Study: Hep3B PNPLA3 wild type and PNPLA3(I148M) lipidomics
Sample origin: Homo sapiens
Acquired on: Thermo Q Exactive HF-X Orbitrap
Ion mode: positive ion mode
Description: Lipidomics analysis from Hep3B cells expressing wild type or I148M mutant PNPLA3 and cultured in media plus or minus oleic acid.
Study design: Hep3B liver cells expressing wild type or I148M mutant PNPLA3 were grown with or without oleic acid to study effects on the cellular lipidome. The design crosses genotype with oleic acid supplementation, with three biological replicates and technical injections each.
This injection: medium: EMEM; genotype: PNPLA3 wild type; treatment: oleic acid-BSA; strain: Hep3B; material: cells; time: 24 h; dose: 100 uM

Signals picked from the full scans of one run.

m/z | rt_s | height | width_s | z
797.650 | 709 | 1.1e6 | 13 | -
538.519 | 709 | 9.9e5 | 7 | -
302.791 | 709 | 9.8e5 | 27 | -
753.460 | 709 | 7.1e5 | 10 | -
830.567 | 710 | 2.2e6 | 14 | -
1492.130 | 710 | 1.9e6 | 13 | 1
1504.131 | 710 | 1.8e6 | 15 | -
856.581 | 710 | 1.2e6 | 10 | -
1561.191 | 710 | 1.2e6 | 9 | -
520.509 | 710 | 6.6e5 | 5 | -
860.617 | 710 | 2.4e6 | 14 | 1
1489.104 | 710 | 1.4e6 | 10 | 1
1574.115 | 710 | 8.4e5 | 12 | -
1593.167 | 710 | 8.0e5 | 18 | -
818.605 | 711 | 3.3e6 | 21 | -
570.547 | 711 | 2.2e6 | 7 | 1
752.573 | 711 | 2.2e6 | 16 | -
740.640 | 711 | 2.1e6 | 13 | -
784.517 | 712 | 2.3e6 | 3 | -
822.541 | 712 | 1.5e6 | 28 | -
710.560 | 712 | 1.3e6 | 7 | -
741.633 | 712 | 1.1e6 | 7 | -
1554.146 | 712 | 9.2e5 | 20 | -
746.649 | 713 | 2.6e6 | 8 | -
1556.166 | 713 | 2.0e6 | 11 | 1
1563.205 | 713 | 1.5e6 | 12 | 1
556.441 | 713 | 1.3e6 | 37 | -
1525.194 | 713 | 9.7e5 | 12 | -
732.514 | 713 | 9.2e5 | 7 | -
686.201 | 713 | 7.3e5 | 3 | -
1580.157 | 713 | 7.1e5 | 11 | -
868.589 | 713 | 6.9e5 | 8 | -
601.519 | 714 | 6.2e6 | 9 | 1
341.305 | 714 | 5.1e6 | 10 | 1
803.579 | 714 | 3.6e6 | 10 | 1
777.563 | 714 | 2.5e6 | 9 | -
1551.122 | 714 | 2.0e6 | 9 | -
1488.098 | 714 | 1.4e6 | 10 | -
831.569 | 714 | 1.2e6 | 10 | -
672.525 | 714 | 1.0e6 | 29 | -
794.594 | 715 | 5.1e6 | 9 | 1
214.374 | 715 | 2.0e6 | 7 | -
591.534 | 715 | 1.2e6 | 10 | -
765.524 | 715 | 9.0e5 | 7 | -
688.520 | 715 | 8.7e5 | 33 | -
803.895 | 715 | 8.1e5 | 11 | -
760.371 | 715 | 7.6e5 | 5 | -
817.389 | 715 | 7.0e5 | 10 | -
367.320 | 716 | 6.4e6 | 9 | 1
1519.147 | 716 | 2.7e6 | 12 | 1
807.637 | 716 | 1.2e6 | 17 | -
652.538 | 716 | 9.3e5 | 17 | -
848.618 | 716 | 9.0e5 | 34 | -
1582.180 | 716 | 6.8e5 | 12 | -
1512.096 | 716 | 2.6e6 | 8 | 1
1532.064 | 716 | 2.5e6 | 6 | 1
1552.129 | 716 | 2.2e6 | 11 | -
1550.118 | 716 | 2.2e6 | 10 | -
1508.070 | 716 | 1.9e6 | 7 | 1
1576.133 | 716 | 1.8e6 | 10 | 1
563.503 | 716 | 1.6e6 | 11 | 1
625.519 | 717 | 7.7e6 | 8 | 1
911.562 | 717 | 1.9e6 | 6 | 1
1655.110 | 717 | 1.8e6 | 4 | 1
1477.102 | 717 | 6.7e5 | 8 | -
1534.079 | 718 | 4.0e6 | 8 | 1
818.568 | 718 | 2.5e6 | 9 | 1
1558.082 | 718 | 1.1e6 | 8 | 1
1545.160 | 718 | 1.0e6 | 18 | -
1583.181 | 718 | 7.5e5 | 5 | -
930.606 | 719 | 2.9e6 | 7 | 1
653.550 | 719 | 2.5e6 | 7 | 1
814.613 | 719 | 1.1e6 | 16 | -
766.343 | 719 | 1.0e6 | 12 | -
778.902 | 719 | 1.0e6 | 15 | -
913.577 | 720 | 8.8e5 | 5 | -
1564.125 | 720 | 7.2e5 | 15 | -
627.534 | 721 | 8.4e6 | 9 | 1
1553.133 | 721 | 1.5e6 | 15 | -
651.534 | 721 | 1.4e6 | 12 | -
1579.149 | 721 | 1.1e6 | 8 | -
1497.074 | 721 | 6.5e5 | 4 | -
1560.097 | 722 | 1.5e6 | 10 | 1
1498.082 | 722 | 1.2e6 | 10 | 1
686.201 | 722 | 8.2e5 | 8 | -
831.570 | 722 | 7.9e5 | 13 | -
1502.109 | 722 | 7.5e5 | 12 | -
685.203 | 722 | 6.7e5 | 12 | -
692.558 | 723 | 4.1e6 | 23 | -
790.535 | 723 | 3.7e6 | 12 | 1
589.519 | 723 | 2.9e6 | 9 | 1
810.531 | 723 | 1.1e6 | 18 | -
584.473 | 723 | 1.1e6 | 27 | -
724.528 | 723 | 7.7e6 | 8 | 1
792.590 | 723 | 5.9e6 | 22 | 1
833.586 | 723 | 3.4e6 | 33 | -
714.659 | 723 | 1.3e6 | 8 | -
582.509 | 723 | 1.3e6 | 14 | 1
822.600 | 724 | 6.6e6 | 21 | 1
716.558 | 724 | 5.1e6 | 22 | 1
684.203 | 724 | 1.2e6 | 18 | -
752.521 | 724 | 1.1e6 | 9 | -
1332.079 | 724 | 1.0e6 | 9 | -
540.447 | 724 | 1.0e6 | 48 | -
1522.082 | 724 | 9.5e5 | 8 | 1
850.559 | 724 | 8.1e5 | 7 | -
264.268 | 725 | 4.9e6 | 7 | 1
693.562 | 725 | 2.1e6 | 16 | -
658.510 | 725 | 1.7e6 | 32 | -
1306.065 | 725 | 1.4e6 | 8 | 1
282.279 | 725 | 1.3e6 | 10 | -
628.499 | 725 | 9.7e5 | 54 | -
1565.132 | 725 | 8.5e5 | 17 | -
804.551 | 725 | 7.6e5 | 19 | -
1484.066 | 725 | 6.3e5 | 5 | -
502.498 | 726 | 4.5e6 | 7 | 1
713.655 | 726 | 2.7e6 | 10 | -
668.618 | 726 | 2.3e6 | 9 | 1
600.468 | 726 | 1.2e6 | 43 | -
1344.080 | 726 | 8.8e5 | 8 | -
1313.106 | 726 | 8.2e5 | 9 | -
1370.093 | 726 | 8.2e5 | 9 | 1
1528.119 | 726 | 7.5e5 | 13 | -
613.519 | 727 | 4.3e6 | 8 | 1
1076.031 | 727 | 2.6e6 | 6 | 1
1124.976 | 727 | 1.7e6 | 10 | 1
1635.524 | 727 | 7.7e5 | 3 | 1
719.648 | 727 | 6.7e5 | 13 | -
576.475 | 728 | 2.9e6 | 8 | 1
702.536 | 728 | 1.3e6 | 57 | -
1333.082 | 728 | 8.8e5 | 7 | -
1292.049 | 728 | 8.1e5 | 4 | 1
639.534 | 728 | 7.2e5 | 10 | -
582.556 | 729 | 3.8e6 | 7 | 1
890.656 | 729 | 1.0e6 | 8 | 1
802.562 | 729 | 7.8e5 | 5 | -
864.573 | 729 | 1.3e6 | 10 | 1
482.405 | 729 | 1.1e6 | 54 | 1
1078.725 | 729 | 1.0e6 | 8 | 1
693.687 | 729 | 7.9e5 | 9 | 1
565.518 | 729 | 7.8e5 | 7 | 1
659.513 | 729 | 7.4e5 | 20 | -
526.519 | 729 | 7.1e5 | 5 | -
776.545 | 730 | 4.9e6 | 12 | 1
658.540 | 730 | 1.3e6 | 8 | 1
311.258 | 730 | 6.8e5 | 17 | -
468.389 | 730 | 6.2e5 | 22 | -
657.593 | 731 | 1.0e6 | 22 | 1
901.579 | 731 | 8.2e5 | 8 | -
666.601 | 731 | 6.5e5 | 22 | -
918.607 | 732 | 2.7e6 | 5 | 1
667.613 | 732 | 2.0e6 | 26 | -
641.549 | 732 | 1.9e6 | 6 | 1
591.534 | 732 | 1.9e6 | 14 | 1
683.608 | 732 | 1.7e6 | 32 | -
838.559 | 733 | 7.9e6 | 11 | 1
719.608 | 733 | 1.8e6 | 12 | 1
526.431 | 733 | 1.8e6 | 29 | 1
694.634 | 733 | 6.3e5 | 8 | -
274.274 | 734 | 1.7e6 | 19 | -
653.550 | 734 | 6.2e5 | 9 | 1
745.656 | 735 | 2.1e6 | 14 | -
886.631 | 735 | 1.3e6 | 13 | 1
718.646 | 735 | 1.2e6 | 18 | -
695.642 | 735 | 8.2e5 | 7 | -
681.650 | 736 | 5.0e6 | 26 | 1
614.484 | 736 | 2.0e6 | 29 | -
729.660 | 736 | 1.4e6 | 13 | 1
702.651 | 736 | 1.1e6 | 20 | 1
512.416 | 736 | 9.2e5 | 25 | -
561.449 | 736 | 7.9e5 | 5 | -
846.622 | 736 | 6.5e5 | 7 | -
665.655 | 737 | 2.0e6 | 26 | 1
844.583 | 737 | 1.7e6 | 8 | 1
644.494 | 737 | 9.3e5 | 19 | -
608.525 | 737 | 9.0e5 | 10 | -
313.321 | 737 | 7.2e5 | 21 | -
685.624 | 738 | 8.2e6 | 33 | 1
665.598 | 738 | 1.5e6 | 25 | -
699.603 | 738 | 1.2e6 | 33 | 1
613.480 | 738 | 1.1e6 | 6 | -
723.602 | 738 | 1.9e6 | 20 | 1
587.464 | 738 | 1.6e6 | 12 | 1
707.605 | 738 | 1.1e6 | 20 | -
496.420 | 738 | 9.1e5 | 37 | -
833.653 | 738 | 7.6e5 | 12 | -
810.689 | 738 | 7.3e5 | 6 | -
832.583 | 739 | 6.8e6 | 34 | -
820.579 | 739 | 2.0e6 | 10 | 1
742.574 | 739 | 1.3e6 | 18 | -
686.557 | 739 | 7.5e5 | 5 | -
615.487 | 739 | 7.1e5 | 14 | -
438.378 | 739 | 6.6e5 | 24 | -
800.607 | 740 | 3.8e6 | 12 | -
577.519 | 740 | 3.5e6 | 9 | 1
227.070 | 740 | 1.1e6 | 33 | -
684.611 | 740 | 8.4e5 | 28 | -
848.555 | 740 | 7.7e5 | 29 | 1
586.517 | 741 | 1.4e6 | 7 | -
632.525 | 741 | 7.9e5 | 5 | -
858.597 | 742 | 3.4e6 | 5 | 1
856.583 | 742 | 3.1e6 | 4 | 1
882.597 | 742 | 1.9e6 | 5 | 1
719.542 | 742 | 7.4e5 | 4 | -
603.534 | 743 | 1.7e6 | 10 | -
820.620 | 743 | 1.2e6 | 6 | -
564.535 | 744 | 3.6e6 | 7 | 1
546.524 | 744 | 3.3e6 | 7 | 1
772.524 | 744 | 2.0e6 | 7 | -
757.621 | 745 | 4.5e6 | 6 | 1
728.783 | 745 | 3.6e6 | 7 | -
1465.167 | 745 | 3.5e6 | 3 | 1
740.425 | 745 | 3.4e6 | 6 | -
1594.176 | 745 | 2.5e6 | 4 | -
1568.158 | 745 | 2.3e6 | 3 | 1
744.589 | 745 | 2.0e6 | 9 | 1
729.773 | 745 | 1.6e6 | 5 | -
932.622 | 746 | 4.3e6 | 6 | -
1596.191 | 746 | 3.0e6 | 10 | -
1518.145 | 746 | 2.5e6 | 4 | 1
655.565 | 746 | 2.4e6 | 5 | -
1544.161 | 746 | 2.3e6 | 3 | 1
795.570 | 746 | 5.9e6 | 35 | -
1506.138 | 746 | 2.9e6 | 5 | -
765.598 | 746 | 2.5e6 | 15 | -
718.539 | 746 | 1.6e6 | 8 | -
1491.185 | 747 | 4.2e6 | 7 | -
1503.120 | 747 | 2.7e6 | 5 | -
629.550 | 748 | 4.2e6 | 8 | -
1152.368 | 748 | 2.4e6 | 5 | -
906.606 | 749 | 4.6e6 | 7 | 1
630.553 | 749 | 2.8e6 | 6 | -
760.178 | 750 | 3.8e6 | 7 | -
771.574 | 751 | 3.5e6 | 13 | 2
1900.452 | 751 | 3.2e6 | 4 | 2
761.200 | 751 | 2.8e6 | 14 | -
1528.132 | 751 | 2.7e6 | 9 | 1
760.457 | 752 | 6.1e6 | 11 | 2
760.735 | 752 | 5.9e6 | 11 | 1
798.541 | 752 | 1.3e6 | 5 | -
755.477 | 752 | 6.5e6 | 9 | -
767.773 | 752 | 6.4e6 | 9 | -
760.221 | 752 | 2.9e6 | 9 | -
1533.159 | 752 | 2.4e6 | 7 | -
1531.652 | 752 | 2.4e6 | 7 | 2
1151.363 | 752 | 2.3e6 | 7 | -
302.791 | 752 | 2.0e6 | 22 | -
1913.962 | 753 | 3.3e6 | 6 | -
651.535 | 753 | 3.3e6 | 6 | -
214.370 | 754 | 4.3e6 | 6 | -
761.972 | 754 | 2.2e6 | 11 | -
1164.875 | 754 | 1.7e6 | 6 | -
1578.147 | 755 | 7.1e6 | 9 | 1
760.951 | 755 | 3.2e6 | 11 | -
652.538 | 755 | 2.3e6 | 5 | -
214.374 | 756 | 5.5e6 | 16 | -
1545.163 | 756 | 2.6e6 | 7 | -
760.713 | 758 | 3.8e6 | 18 | -
760.413 | 758 | 3.4e6 | 3 | -
787.494 | 758 | 2.9e6 | 15 | -
780.186 | 758 | 7.3e6 | 13 | -
793.094 | 758 | 6.5e6 | 13 | -
692.522 | 758 | 6.0e6 | 7 | 1
840.574 | 758 | 4.5e6 | 10 | -
781.178 | 758 | 4.2e6 | 12 | -
1177.884 | 758 | 2.4e6 | 6 | -
908.623 | 759 | 2.9e6 | 7 | -
786.465 | 759 | 2.7e6 | 8 | -
1558.170 | 759 | 2.0e6 | 14 | -
757.559 | 760 | 2.0e6 | 15 | -
786.182 | 761 | 3.5e6 | 16 | 1
631.566 | 761 | 2.7e6 | 9 | -
841.578 | 761 | 2.1e6 | 12 | -
794.109 | 762 | 3.3e6 | 14 | -
788.002 | 762 | 2.1e6 | 10 | -
786.204 | 763 | 3.6e6 | 10 | -
1571.181 | 763 | 2.5e6 | 20 | -
754.616 | 763 | 1.7e6 | 54 | -
214.371 | 764 | 3.5e6 | 20 | -
1651.170 | 764 | 1.8e6 | 4 | 1
824.557 | 764 | 1.6e6 | 13 | -
865.578 | 765 | 4.8e6 | 8 | -
814.559 | 765 | 3.0e6 | 8 | -
758.625 | 765 | 7.1e6 | 11 | 1
1436.068 | 765 | 6.0e6 | 8 | 1
740.520 | 765 | 3.5e6 | 10 | -
1481.124 | 766 | 2.1e6 | 10 | -
1000.900 | 766 | 1.8e6 | 4 | -
750.541 | 766 | 1.6e6 | 8 | -
1596.193 | 767 | 3.0e6 | 12 | -
302.793 | 770 | 1.4e6 | 16 | -
1598.204 | 771 | 1.8e6 | 20 | -
1868.391 | 771 | 1.4e6 | 4 | 2
744.173 | 771 | 1.3e6 | 5 | -
744.922 | 771 | 1.2e6 | 8 | -
764.542 | 771 | 2.9e6 | 10 | 1
1570.175 | 771 | 2.4e6 | 19 | -
1860.873 | 771 | 1.8e6 | 3 | -
1510.081 | 771 | 1.8e6 | 6 | 1
750.533 | 772 | 2.4e6 | 6 | -
1597.197 | 773 | 2.9e6 | 16 | -
1541.123 | 774 | 1.6e6 | 9 | -
653.550 | 775 | 3.3e6 | 9 | -
1000.899 | 775 | 1.7e6 | 13 | 1
1562.116 | 777 | 7.8e6 | 10 | 1
1579.152 | 777 | 3.1e6 | 10 | 1
1909.379 | 777 | 1.7e6 | 6 | -
1917.393 | 777 | 1.4e6 | 7 | -
341.305 | 777 | 1.2e6 | 9 | -
632.569 | 777 | 1.4e6 | 10 | -
579.535 | 778 | 4.2e6 | 8 | 1
1005.856 | 778 | 1.8e6 | 12 | 1
1578.146 | 779 | 3.4e6 | 9 | -
1929.899 | 779 | 2.1e6 | 3 | -
908.622 | 779 | 1.8e6 | 9 | -
1919.876 | 779 | 1.7e6 | 4 | 2
1502.114 | 779 | 1.4e6 | 10 | 1
820.584 | 780 | 6.1e6 | 8 | 1
534.524 | 780 | 1.6e6 | 8 | -
762.366 | 781 | 5.3e6 | 9 | -
774.815 | 781 | 5.0e6 | 9 | -
963.905 | 781 | 4.4e6 | 19 | 1
763.356 | 781 | 2.5e6 | 8 | -
775.833 | 781 | 2.3e6 | 8 | -
540.535 | 781 | 1.8e6 | 5 | -
806.505 | 781 | 1.7e6 | 10 | -
1930.399 | 781 | 1.4e6 | 5 | -
1558.095 | 782 | 6.9e6 | 9 | 1
1486.084 | 782 | 2.7e6 | 13 | 1
631.566 | 782 | 2.6e6 | 10 | -
1588.131 | 782 | 1.3e6 | 8 | 1
1517.128 | 782 | 1.3e6 | 4 | -
1584.116 | 783 | 1.2e6 | 5 | 1
1551.131 | 783 | 1.0e6 | 10 | -
787.535 | 783 | 1.3e6 | 22 | -
767.770 | 783 | 1.1e6 | 7 | -
1542.141 | 783 | 9.7e5 | 8 | 1
786.467 | 783 | 9.3e5 | 4 | -
740.520 | 783 | 8.9e5 | 12 | -
777.563 | 784 | 3.2e6 | 8 | 1
866.589 | 784 | 2.9e6 | 10 | 1
654.553 | 784 | 1.7e6 | 7 | -
667.529 | 784 | 1.6e6 | 10 | -
1545.111 | 784 | 1.5e6 | 6 | -
537.535 | 784 | 1.3e6 | 29 | -
1576.138 | 784 | 1.2e6 | 10 | 1
786.203 | 784 | 9.8e5 | 6 | -
658.540 | 785 | 4.7e6 | 11 | 1
339.289 | 785 | 2.8e6 | 10 | 1
1476.105 | 785 | 9.4e5 | 10 | -
690.514 | 785 | 9.1e5 | 6 | -
829.578 | 785 | 8.9e5 | 9 | -
703.574 | 786 | 1.5e6 | 68 | 1
1478.114 | 786 | 9.0e5 | 15 | -
1599.211 | 786 | 8.2e5 | 7 | -
1449.087 | 786 | 7.9e5 | 3 | -
786.490 | 787 | 1.3e6 | 6 | -
832.583 | 788 | 2.2e6 | 24 | 1
689.511 | 788 | 1.8e6 | 7 | -
799.544 | 788 | 1.6e6 | 11 | 1
1522.170 | 788 | 9.7e5 | 16 | -
826.560 | 788 | 9.1e5 | 19 | -
818.578 | 788 | 9.0e5 | 9 | -
858.597 | 788 | 8.0e5 | 11 | -
760.968 | 788 | 7.2e5 | 15 | -
816.576 | 789 | 5.8e6 | 17 | -
787.518 | 789 | 1.9e6 | 23 | -
550.628 | 789 | 1.8e6 | 14 | 1
705.485 | 789 | 9.4e5 | 10 | -
786.442 | 789 | 8.7e5 | 10 | -
838.557 | 789 | 7.9e5 | 18 | -
1450.093 | 789 | 7.2e5 | 4 | -
786.182 | 789 | 7.0e5 | 7 | -
786.532 | 790 | 2.9e6 | 24 | -
1569.161 | 790 | 7.5e5 | 13 | -
760.648 | 790 | 4.1e6 | 22 | -
787.671 | 790 | 2.5e6 | 12 | -
787.689 | 790 | 2.0e6 | 23 | -
817.579 | 791 | 3.0e6 | 18 | -
282.279 | 791 | 1.9e6 | 8 | -
786.710 | 791 | 1.5e6 | 21 | -
782.605 | 791 | 7.4e5 | 12 | -
798.092 | 791 | 6.8e5 | 16 | -
1505.134 | 792 | 2.6e6 | 10 | 1
566.550 | 792 | 2.2e6 | 6 | 1
1335.851 | 792 | 1.3e6 | 7 | 1
753.549 | 792 | 1.2e6 | 6 | -
1534.096 | 792 | 8.4e5 | 4 | -
782.505 | 792 | 6.4e5 | 8 | -
766.535 | 793 | 6.0e6 | 10 | 1
1488.100 | 793 | 3.1e6 | 7 | 1
794.605 | 793 | 1.6e6 | 16 | 1
825.559 | 793 | 1.6e6 | 24 | -
313.274 | 793 | 1.5e6 | 4 | -
788.520 | 793 | 1.0e6 | 10 | -
1527.118 | 793 | 8.1e5 | 8 | -
1357.832 | 793 | 7.1e5 | 5 | -
591.534 | 793 | 6.1e5 | 12 | -
1532.153 | 794 | 2.3e6 | 9 | 1
810.654 | 794 | 1.8e6 | 15 | -
